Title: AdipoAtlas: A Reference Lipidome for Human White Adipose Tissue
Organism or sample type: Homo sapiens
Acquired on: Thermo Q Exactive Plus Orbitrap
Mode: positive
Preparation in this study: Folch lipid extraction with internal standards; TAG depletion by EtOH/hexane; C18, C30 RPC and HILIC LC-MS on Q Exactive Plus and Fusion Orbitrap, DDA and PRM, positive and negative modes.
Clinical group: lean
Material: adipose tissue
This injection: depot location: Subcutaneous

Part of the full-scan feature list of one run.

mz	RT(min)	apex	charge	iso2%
158.027	0.04	4.0e7	-	-
141.000	0.07	1.6e7	-	-
158.027	0.16	3.9e7	-	-
141.000	0.24	1.3e7	-	-
158.027	0.27	4.3e7	1	5
158.027	0.32	4.0e7	-	-
141.000	0.32	1.4e7	-	-
141.000	0.39	1.4e7	-	-
141.000	0.44	1.3e7	-	-
215.093	0.49	3.8e7	-	-
231.116	0.49	1.3e7	1	-
102.092	0.50	4.7e7	1	-
111.092	0.50	2.4e7	-	-
114.092	0.50	1.8e7	-	-
127.087	0.50	1.7e7	-	-
116.107	0.50	1.5e7	-	-
113.108	0.50	1.3e7	-	-
139.123	0.50	1.2e7	-	-
169.133	0.50	1.2e7	-	-
128.107	0.50	8.5e6	-	-
100.076	0.50	8.2e6	-	-
108.056	0.50	8.2e6	-	-
129.102	0.50	7.4e6	-	-
113.071	0.50	7.2e6	-	-
144.138	0.50	7.0e6	-	-
142.123	0.50	6.5e6	-	-
144.982	0.50	1.6e7	1	46
112.076	0.50	1.3e7	-	-
172.133	0.50	7.2e6	-	-
100.076	0.62	6.9e6	1	-
144.982	0.63	1.1e7	-	-
158.027	0.66	6.2e6	-	-
144.982	0.84	9.8e6	-	-
483.635	0.95	6.3e6	3	-
216.923	0.96	1.6e7	-	-
584.356	0.96	1.6e7	2	-
562.343	0.96	1.5e7	2	-
606.369	0.96	1.4e7	2	-
628.382	0.96	1.2e7	2	-
518.317	0.96	1.2e7	2	-
650.396	0.96	1.1e7	2	-
474.291	0.96	7.3e6	2	-
694.422	0.96	6.2e6	2	-
226.951	0.97	8.6e7	1	1
540.330	0.97	1.5e7	2	-
362.926	0.97	1.5e7	1	-
430.914	0.97	1.3e7	1	-
604.354	0.97	1.1e7	1	-
564.359	0.97	9.6e6	-	-
496.304	0.97	9.4e6	2	-
672.409	0.97	7.8e6	2	-
648.380	0.97	7.8e6	1	-
452.278	0.97	6.3e6	2	-
202.180	0.98	2.1e7	1	-
158.964	0.98	1.9e7	-	-
399.246	0.98	1.1e7	2	-
560.328	0.98	1.0e7	1	-
294.939	0.98	8.0e6	-	-
498.901	0.98	6.2e6	-	-
377.233	0.99	1.2e7	2	-
275.110	0.99	1.0e7	1	-
516.302	0.99	9.3e6	1	-
357.236	0.99	6.3e6	2	-
443.272	0.99	6.2e6	2	-
118.123	1.00	4.2e7	1	-
173.078	1.00	4.1e7	1	-
217.105	1.00	3.2e7	1	-
300.202	1.00	2.4e7	1	-
388.254	1.00	2.0e7	1	-
261.131	1.00	1.5e7	1	-
520.333	1.00	1.1e7	1	-
314.181	1.00	1.0e7	-	-
305.157	1.00	9.7e6	1	-
421.259	1.00	9.1e6	-	-
129.052	1.00	8.9e6	-	-
358.207	1.00	7.7e6	1	-
355.220	1.00	7.6e6	2	-
472.275	1.00	7.5e6	1	-
231.084	1.00	6.4e6	1	-
114.066	1.00	6.0e6	-	-
195.123	1.01	4.9e7	1	-
239.149	1.01	3.5e7	1	-
344.228	1.01	2.6e7	1	8
476.307	1.01	1.3e7	1	3
316.212	1.01	1.3e7	1	-
256.175	1.01	1.2e7	1	-
283.175	1.01	1.2e7	1	-
432.280	1.01	1.7e7	1	-
608.385	1.01	7.0e6	1	-
248.222	1.02	6.2e6	1	-
265.204	1.04	1.3e7	2	-
151.097	1.08	1.9e7	1	-
235.180	1.08	1.4e7	1	-
123.055	1.08	7.6e6	1	-
133.076	1.08	2.5e7	-	-
172.072	1.10	1.8e7	1	-
100.076	1.11	6.9e6	1	-
218.129	1.13	1.8e7	1	-
114.092	1.14	1.2e7	-	-
158.027	1.17	7.5e6	1	-
165.048	1.19	8.7e6	1	5
256.208	1.22	7.9e6	1	4
207.159	1.29	4.3e7	1	1
224.186	1.29	1.2e7	1	-
198.185	1.29	9.4e6	-	-
205.079	1.40	7.8e7	1	4
141.066	1.62	1.1e7	-	-
144.982	1.65	7.8e6	-	-
250.178	1.65	6.8e6	1	1
228.196	1.66	2.5e7	1	-
245.128	1.71	1.5e7	1	-
141.066	1.71	1.2e7	1	-
144.982	1.71	9.2e6	-	-
144.982	1.79	8.2e6	-	-
158.027	1.90	6.2e6	-	-
171.138	2.04	1.7e7	1	-
286.144	2.04	6.2e6	1	1
277.201	2.04	1.8e7	1	-
294.227	2.06	1.9e7	1	-
144.982	2.06	8.8e6	-	-
119.086	2.30	6.4e6	-	-
158.027	2.40	7.1e6	-	-
415.211	2.43	7.7e7	1	3
432.238	2.43	6.7e7	1	3
460.269	2.43	1.9e7	1	4
119.086	2.44	9.7e6	1	1
144.982	2.57	7.9e6	-	-
144.982	2.61	7.9e6	-	-
198.185	2.74	1.1e7	1	-
100.076	2.74	6.3e6	-	-
144.982	2.76	7.8e6	-	-
158.027	2.87	6.1e6	-	-
144.982	2.90	7.2e6	-	-
144.982	3.10	8.0e6	-	-
144.982	3.15	6.8e6	-	-
158.027	3.24	6.7e6	-	-
158.027	3.29	6.6e6	-	-
309.206	3.37	6.9e6	1	2
158.027	3.42	7.0e6	-	-
294.206	3.49	2.0e7	1	1
144.982	3.50	8.1e6	-	-
235.169	3.50	7.6e6	1	1
304.300	3.57	1.3e7	1	2
144.982	3.63	7.9e6	-	-
211.109	3.76	6.3e6	1	-
267.172	3.76	2.6e7	1	1
149.023	3.96	1.2e7	-	-
308.256	3.98	1.0e7	1	2
286.274	3.99	1.4e7	1	2
158.027	4.04	6.1e6	-	-
149.023	4.05	4.5e7	-	-
149.023	4.08	9.0e7	-	-
100.076	4.13	6.2e6	-	-
149.023	4.17	1.8e8	1	1
301.141	4.19	4.0e7	1	1
324.217	4.19	1.2e7	-	-
279.159	4.20	2.5e8	1	1
149.023	4.20	2.0e8	1	1
205.086	4.20	9.2e7	1	1
317.115	4.20	8.7e6	1	7
158.027	4.21	8.1e6	-	-
144.982	4.30	8.6e6	-	-
288.290	4.50	1.5e7	1	-
310.272	4.50	9.5e6	1	-
158.027	4.50	7.1e6	-	-
144.982	4.78	8.1e6	-	-
158.027	4.79	7.7e6	1	-
100.076	4.89	6.5e6	-	-
282.279	4.91	2.7e7	-	-
158.027	4.94	8.0e6	-	-
300.290	4.95	1.1e8	1	2
322.272	4.95	5.1e7	-	-
323.275	4.98	9.8e6	-	-
332.331	5.04	6.2e6	1	-
544.340	5.07	6.2e6	1	5
100.076	5.13	6.0e6	-	-
520.340	5.17	1.2e7	1	-
158.027	5.19	7.1e6	-	-
482.369	5.20	7.2e6	1	5
438.342	5.23	1.1e7	1	-
144.982	5.23	8.6e6	-	-
394.316	5.26	1.3e7	1	2
350.290	5.29	1.2e7	1	-
227.200	5.29	8.2e6	-	-
311.219	5.29	6.4e6	1	2
289.237	5.31	6.2e6	1	-
144.982	5.34	8.8e6	-	-
158.027	5.38	7.8e6	-	-
144.982	5.54	7.9e6	-	-
158.027	5.71	7.2e6	-	-
326.378	5.74	1.2e7	1	3
298.347	5.82	3.4e7	1	-
158.027	5.84	7.7e6	-	-
496.340	5.87	9.1e6	1	4
100.076	5.96	6.1e6	-	-
144.982	6.02	8.9e6	-	-
158.027	6.06	8.0e6	-	-
403.361	6.08	6.8e6	1	3
144.982	6.09	9.0e6	-	-
529.399	6.17	6.6e6	1	-
